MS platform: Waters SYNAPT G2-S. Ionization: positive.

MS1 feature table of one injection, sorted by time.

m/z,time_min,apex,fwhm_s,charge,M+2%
156.042,0.24,4.2e2,39,-,-
194.955,0.27,1.7e2,12,-,-
211.929,0.30,2.1e2,17,-,-
142.949,0.69,1.1e3,20,-,-
169.061,0.75,1.5e3,15,-,-
151.085,0.75,5.3e2,28,-,-
158.913,0.83,1.5e3,15,-,-
255.095,0.83,1.2e3,20,-,-
162.022,0.83,1.2e3,12,-,-
217.155,0.83,1.0e3,29,-,-
187.108,0.83,1.0e3,15,-,-
189.124,0.83,8.5e2,15,-,-
147.077,0.83,7.0e2,28,-,-
341.047,0.89,1.6e3,12,-,-
209.056,0.89,1.5e3,16,-,-
121.040,0.89,1.4e3,15,-,-
149.045,0.89,1.3e3,20,-,-
124.076,0.89,1.3e3,15,-,-
221.064,0.89,1.3e3,15,-,-
112.039,0.89,1.1e3,15,-,-
124.040,0.89,1.0e3,15,-,-
124.050,0.89,9.8e2,23,-,-
253.078,0.89,7.8e2,25,-,-
263.074,0.89,7.4e2,20,-,-
114.092,0.89,4.3e2,34,-,-
218.048,0.95,1.6e3,16,-,-
183.076,0.95,1.3e3,25,-,-
261.988,0.95,1.0e3,15,-,-
185.103,0.95,8.8e2,28,-,-
405.106,0.95,7.0e2,16,-,-
173.962,0.95,6.9e2,20,-,-
241.081,0.95,6.1e2,23,-,-
154.086,0.95,5.6e2,28,-,-
232.985,0.95,4.3e2,31,-,-
158.093,1.03,1.6e3,25,-,-
222.074,1.03,1.3e3,16,-,-
159.076,1.03,1.3e3,24,-,-
172.097,1.03,1.2e3,23,-,-
230.081,1.03,1.2e3,20,-,-
353.084,1.03,1.2e3,25,-,-
350.124,1.03,1.1e3,16,-,-
354.129,1.03,1.1e3,20,-,-
349.139,1.03,1.1e3,16,-,-
364.062,1.03,9.9e2,20,-,-
311.074,1.03,9.4e2,13,-,-
197.005,1.03,8.6e2,16,-,-
196.096,1.03,8.0e2,33,-,-
331.129,1.03,7.2e2,16,-,-
228.084,1.03,6.4e2,28,-,-
227.103,1.03,6.2e2,16,-,-
124.991,1.03,6.1e2,31,-,-
376.111,1.03,5.0e2,15,-,-
194.043,1.09,1.6e3,20,-,-
157.097,1.09,1.5e3,12,-,-
181.097,1.09,1.5e3,21,-,-
240.085,1.09,1.4e3,25,-,-
171.113,1.09,1.2e3,16,-,-
180.102,1.09,1.2e3,31,-,-
279.093,1.09,1.2e3,60,-,-
168.029,1.09,1.2e3,16,-,-
137.060,1.09,1.1e3,36,-,-
229.034,1.09,1.0e3,12,-,-
271.140,1.09,1.0e3,16,-,-
175.108,1.09,8.2e2,28,-,-
184.076,1.09,4.0e2,16,-,-
288.144,1.16,1.6e3,28,-,-
230.138,1.16,1.3e3,16,-,-
227.139,1.16,1.2e3,16,-,-
158.081,1.16,1.0e3,33,-,-
288.118,1.16,1.0e3,13,-,-
211.108,1.16,9.7e2,21,-,-
267.077,1.16,8.1e2,16,-,-
255.074,1.16,8.1e2,43,-,-
281.074,1.16,8.1e2,23,-,-
156.064,1.16,7.4e2,51,-,-
169.050,1.16,6.1e2,36,-,-
163.086,1.16,4.9e2,16,-,-
385.114,1.16,4.9e2,25,-,-
156.102,1.16,3.8e2,31,-,-
167.082,1.22,5.5e2,33,-,-
142.122,1.22,4.5e2,33,-,-
193.930,1.22,3.8e2,28,-,-
406.096,1.30,5.6e2,24,-,-
242.064,1.30,5.0e2,20,-,-
185.092,1.36,1.4e3,28,-,-
273.058,1.36,9.4e2,16,-,-
436.185,1.36,5.6e2,16,-,-
234.084,1.41,7.5e2,15,-,-
189.043,1.41,6.5e2,16,-,-
261.180,1.41,6.2e2,24,-,-
287.101,1.41,4.2e2,43,-,-
341.048,1.49,1.5e3,32,-,-
140.082,1.49,1.3e3,16,-,-
261.083,1.49,1.2e3,16,-,-
359.037,1.49,1.1e3,12,-,-
144.992,1.49,6.8e2,36,-,-
159.957,1.49,6.7e2,28,-,-
269.160,1.49,5.5e2,23,-,-
151.923,1.49,3.5e2,28,-,-
212.103,1.55,1.3e3,20,-,-
243.073,1.55,1.2e3,25,-,-
195.912,1.55,6.3e2,23,-,-
227.124,1.63,1.4e3,12,-,-
215.103,1.63,1.0e3,12,-,-
137.988,1.63,7.7e2,48,-,-
169.061,1.63,7.4e2,16,-,-
413.266,1.63,5.1e2,44,-,-
113.964,1.69,1.3e3,40,-,-
158.081,1.77,1.4e3,12,-,-
199.059,1.77,1.2e3,12,-,-
140.070,1.83,1.4e3,41,-,-
131.050,1.83,1.3e3,45,-,-
375.185,1.83,9.9e2,15,-,-
183.077,1.88,1.6e3,25,-,-
293.112,1.88,1.4e3,20,-,-
128.070,1.97,1.6e3,32,-,-
413.105,1.97,1.5e3,29,-,-
224.092,1.97,1.4e3,24,-,-
353.085,1.97,1.4e3,32,-,-
252.087,1.97,1.3e3,45,-,-
252.123,1.97,1.2e3,45,-,-
229.068,1.97,1.1e3,37,-,-
283.074,1.97,9.3e2,20,-,-
271.097,2.11,1.6e3,34,-,-
383.096,2.11,1.5e3,34,-,-
276.084,2.11,1.5e3,45,-,-
355.099,2.11,1.4e3,25,-,-
123.081,2.11,1.4e3,49,-,-
313.161,2.11,1.3e3,37,-,-
173.095,2.11,1.0e3,17,-,-
128.062,2.11,9.2e2,77,-,-
135.117,2.17,1.5e3,45,-,-
175.112,2.17,1.2e3,62,-,-
348.237,2.25,1.6e3,25,-,-
251.088,2.25,1.4e3,37,-,-
441.137,2.31,1.0e3,42,-,-
113.986,2.36,1.6e3,17,-,-
292.118,2.36,6.8e2,36,-,-
233.082,2.44,1.6e3,17,-,-
295.152,2.44,1.5e3,32,-,-
191.143,2.44,1.2e3,33,-,-
195.101,2.44,1.1e3,44,-,-
283.152,2.44,1.1e3,37,-,-
205.123,2.44,8.9e2,82,-,-
277.106,2.50,1.6e3,29,-,-
291.120,2.50,1.6e3,17,-,-
233.116,2.50,1.3e3,29,-,-
465.173,2.50,1.0e3,24,-,-
264.122,2.50,7.4e2,41,-,-
218.080,2.58,1.4e3,25,-,-
253.142,2.58,1.3e3,33,-,-
219.138,2.58,8.4e2,40,-,-
329.213,2.64,1.6e3,53,-,-
231.102,2.64,1.2e3,24,-,-
219.175,2.64,7.1e2,60,-,-
163.112,2.72,1.5e3,20,-,-
159.117,2.72,1.5e3,54,-,-
201.163,2.72,1.3e3,65,-,-
211.095,2.72,1.1e3,24,-,-
161.133,2.72,9.1e2,37,-,-
151.112,2.72,9.0e2,73,-,-
126.092,2.72,8.2e2,33,-,-
268.125,2.72,8.1e2,45,-,-
237.148,2.72,7.5e2,101,-,-
143.086,2.72,6.1e2,57,-,-
267.158,2.78,9.9e2,20,-,-
217.122,2.78,9.2e2,60,-,-
145.065,2.78,7.3e2,45,-,-
237.113,2.78,5.8e2,35,-,-
201.956,2.78,5.8e2,129,-,-
123.117,2.78,4.9e2,52,-,-
195.088,2.78,4.8e2,88,-,-
187.075,2.78,3.7e2,24,-,-
237.110,2.84,1.1e3,45,-,-
297.130,2.84,8.1e2,37,-,-
301.075,2.84,6.8e2,48,-,-
111.081,2.92,1.6e3,20,-,-
407.094,2.92,1.1e3,28,-,-
263.128,2.92,8.3e2,40,-,-
281.134,2.92,7.3e2,25,-,-
348.146,2.92,4.1e2,25,-,-
187.147,2.98,4.7e2,24,-,-
203.180,2.98,4.7e2,52,-,-
229.154,2.98,4.4e2,40,-,-
323.158,3.06,1.1e3,33,-,-
265.142,3.06,6.9e2,45,-,-
275.127,3.06,5.6e2,45,-,-
189.164,3.06,5.4e2,28,-,-
134.060,3.11,1.6e3,28,-,-
332.151,3.11,1.2e3,32,-,-
399.164,3.11,1.1e3,23,-,-
173.078,3.11,8.8e2,200,-,-
411.162,3.11,7.3e2,15,-,-
263.106,3.11,5.0e2,48,-,-
191.143,3.11,4.7e2,15,-,-
337.162,3.19,1.3e3,25,-,-
243.119,3.19,1.3e3,28,-,-
217.105,3.19,9.0e2,28,-,-
306.134,3.19,4.9e2,25,-,-
290.138,3.19,4.5e2,45,-,-
215.143,3.19,4.5e2,16,-,-
159.081,3.19,3.5e2,51,-,-
279.121,3.25,1.3e3,23,-,-
195.066,3.25,9.9e2,41,-,-
374.254,3.25,8.9e2,41,-,-
187.112,3.25,7.8e2,12,-,-
267.159,3.25,5.9e2,32,-,-
455.223,3.31,1.1e3,52,-,-
492.185,3.31,6.6e2,25,-,-
293.173,3.31,6.0e2,48,-,-
151.039,3.39,1.6e3,43,-,-
454.209,3.39,1.4e3,20,-,-
259.096,3.39,8.9e2,25,-,-
172.979,3.39,6.4e2,28,-,-
245.117,3.39,3.1e2,32,-,-
447.196,3.45,1.6e3,32,-,-
117.070,3.45,1.6e3,21,-,-
233.154,3.45,1.1e3,28,-,-
306.169,3.45,4.9e2,16,-,-
116.951,3.45,2.9e2,25,-,-
276.127,3.45,2.8e2,36,-,-
129.066,3.52,1.3e3,16,-,-
162.055,3.52,1.1e3,16,-,-
257.081,3.52,1.1e3,20,-,-
209.079,3.52,1.0e3,21,-,-
303.132,3.52,7.8e2,25,-,-
293.133,3.52,4.7e2,36,-,-
113.986,3.58,1.5e3,40,-,-
450.175,3.58,8.9e2,28,-,-
408.129,3.58,4.1e2,43,-,-
231.136,3.66,1.5e3,28,-,-
305.137,3.66,1.5e3,25,-,-
277.142,3.66,5.7e2,61,-,-
231.100,3.72,1.6e3,16,-,-
153.055,3.72,1.5e3,16,-,-
469.202,3.72,1.4e3,23,-,-
221.117,3.72,1.3e3,16,-,-
203.106,3.72,1.3e3,45,-,-
401.140,3.72,1.1e3,25,-,-
211.060,3.72,9.6e2,12,-,-
167.917,3.72,5.2e2,163,-,-
271.152,3.78,1.4e3,36,-,-
263.089,3.78,1.1e3,20,-,-
229.081,3.78,9.6e2,28,-,-
115.965,3.78,7.7e2,89,-,-
477.135,3.78,6.8e2,40,-,-
335.148,3.78,5.7e2,68,-,-
191.940,3.78,5.3e2,76,-,-
239.162,3.78,2.2e2,20,-,-
177.091,3.86,6.6e2,60,-,-
337.161,3.86,4.2e2,36,-,-
135.081,3.91,1.3e3,25,-,-
199.180,3.91,6.2e2,25,-,-
273.110,3.91,5.4e2,53,-,-
192.921,3.91,3.1e2,64,-,-
399.163,3.99,1.5e3,28,-,-
136.931,3.99,1.1e3,109,-,-
141.959,3.99,1.1e3,20,-,-
126.972,3.99,9.7e2,169,-,-
112.956,3.99,7.8e2,217,-,-
147.044,3.99,7.6e2,40,-,-
208.944,3.99,7.0e2,49,-,-
158.961,3.99,6.9e2,197,-,-
142.966,3.99,6.6e2,185,-,-
211.131,3.99,5.7e2,31,-,-
141.983,3.99,5.0e2,76,-,-
223.907,3.99,4.6e2,104,-,-
245.893,3.99,4.0e2,28,-,-
281.071,3.99,3.8e2,20,-,-
250.900,3.99,3.5e2,92,-,-
326.195,4.05,1.5e3,53,-,-
125.986,4.05,1.3e3,20,-,-
268.911,4.05,1.1e3,25,-,-
523.254,4.05,8.9e2,25,-,-
151.922,4.05,8.8e2,148,-,-
130.967,4.05,8.5e2,44,-,-
247.094,4.05,8.2e2,23,-,-
217.105,4.05,7.7e2,145,-,-
289.105,4.05,7.5e2,40,-,-
399.159,4.05,7.2e2,56,-,-
114.971,4.05,6.4e2,48,-,-
236.939,4.05,5.8e2,28,-,-
131.951,4.05,5.2e2,92,-,-
116.975,4.05,4.4e2,89,-,-
110.009,4.05,3.8e2,28,-,-
184.885,4.05,3.6e2,31,-,-
117.960,4.05,3.4e2,36,-,-
139.112,4.05,3.2e2,43,-,-
153.055,4.13,1.4e3,28,-,-
548.269,4.13,1.2e3,16,-,-
431.133,4.13,6.5e2,48,-,-
193.132,4.13,5.8e2,25,-,-
220.112,4.13,3.0e2,93,-,-
237.933,4.19,4.6e2,88,-,-
215.127,4.24,1.4e3,25,-,-
245.896,4.24,3.5e2,33,-,-
413.140,4.32,1.5e3,16,1,-
550.243,4.32,1.1e3,16,-,-
411.189,4.32,9.8e2,25,-,-
229.154,4.32,8.9e2,25,-,-
199.149,4.32,4.8e2,36,-,-
279.157,4.32,4.0e2,89,-,-
165.127,4.38,1.6e3,48,-,-
143.085,4.38,1.5e3,28,-,-
133.101,4.38,1.5e3,23,-,-
128.062,4.38,1.5e3,25,-,-
131.086,4.38,1.4e3,16,-,-
199.022,4.38,1.4e3,25,-,-
211.111,4.38,1.2e3,25,-,-
132.081,4.38,1.2e3,28,-,-
301.162,4.38,1.2e3,28,-,-
455.187,4.38,1.2e3,32,-,-
209.115,4.38,1.1e3,13,-,-
189.128,4.38,1.1e3,25,-,-
229.087,4.38,1.1e3,32,-,-
141.069,4.38,9.9e2,20,-,-
263.066,4.38,9.6e2,20,-,-
235.095,4.38,8.5e2,16,-,-
169.102,4.38,7.7e2,36,-,-
109.065,4.38,7.2e2,21,-,-
159.081,4.38,7.0e2,23,-,-
203.143,4.38,6.0e2,91,-,-
175.148,4.38,5.8e2,16,-,-
462.266,4.38,5.2e2,36,-,-
185.132,4.38,4.4e2,53,-,-
281.136,4.38,3.9e2,53,-,-
297.166,4.38,3.6e2,63,-,-
137.060,4.46,1.5e3,21,-,-
223.073,4.46,1.4e3,20,-,-
175.112,4.46,9.4e2,28,-,-
451.155,4.46,6.6e2,20,-,-
307.154,4.46,3.6e2,33,-,-
311.087,4.60,4.8e2,41,-,-
193.086,4.60,4.6e2,36,-,-
157.102,4.65,5.8e2,51,-,-
189.125,4.65,5.6e2,20,-,-
183.115,4.65,5.1e2,51,-,-
154.966,4.65,4.6e2,31,-,-
297.131,4.65,3.6e2,23,-,-
173.984,4.65,3.5e2,61,-,-
239.089,4.65,3.2e2,43,-,-
280.097,4.65,2.7e2,39,-,-
165.069,4.65,2.3e2,15,-,-
165.091,4.71,1.5e3,23,-,-
457.203,4.71,1.4e3,16,-,-
117.935,4.71,7.4e2,140,-,-
261.131,4.71,4.9e2,36,-,-
110.009,4.71,2.9e2,56,-,-
191.143,4.79,1.5e3,23,-,-
307.115,4.79,9.1e2,24,-,-
411.198,4.79,7.0e2,44,-,-
305.149,4.79,4.0e2,20,-,-
453.173,4.79,3.5e2,87,-,-
123.117,4.79,2.8e2,35,-,-
487.235,4.79,2.8e2,24,-,-
469.201,4.79,2.2e2,16,-,-
116.975,4.85,3.8e2,39,-,-
181.933,4.85,3.4e2,24,-,-
203.070,4.93,7.4e2,23,-,-
101.940,4.93,4.4e2,124,-,-
219.102,4.93,4.2e2,59,-,-
205.159,4.93,2.3e2,33,-,-
149.096,4.98,1.3e3,16,-,-
191.107,4.98,1.2e3,16,-,-
289.102,4.98,1.2e3,16,-,-
325.069,4.98,1.1e3,20,-,-
263.127,4.98,9.3e2,39,-,-
245.116,4.98,8.5e2,36,-,-
245.894,4.98,5.3e2,64,-,-
145.930,4.98,3.6e2,52,-,-
427.157,4.98,3.6e2,31,-,-
102.013,4.98,3.6e2,155,-,-
209.927,4.98,3.5e2,64,-,-
523.080,4.98,3.2e2,28,-,-
287.916,4.98,2.7e2,36,-,-
411.236,4.98,2.4e2,33,-,-
166.958,4.98,1.9e2,28,-,-
181.086,5.06,1.0e3,39,-,-
236.938,5.06,7.1e2,129,-,-
177.054,5.06,5.9e2,28,-,-
467.187,5.06,4.2e2,35,-,-
187.149,5.06,2.5e2,28,-,-
195.066,5.12,1.4e3,20,-,-
144.992,5.12,1.2e3,104,-,-
209.939,5.12,6.9e2,132,-,-
156.042,5.12,4.1e2,36,-,-
143.958,5.12,1.7e2,33,-,-
271.206,5.18,6.9e2,24,-,-
196.912,5.18,2.7e2,36,-,-
297.167,5.25,1.5e3,16,-,-
159.957,5.25,1.4e3,109,-,-
235.170,5.25,9.8e2,16,-,-
217.159,5.25,8.4e2,12,-,-
194.928,5.25,3.2e2,41,-,-
135.993,5.25,1.9e2,48,-,-
192.948,5.31,4.0e2,128,-,-
130.978,5.31,3.3e2,56,-,-
218.928,5.39,9.2e2,67,-,-
300.130,5.39,8.0e2,16,-,-
295.165,5.39,4.0e2,28,-,-
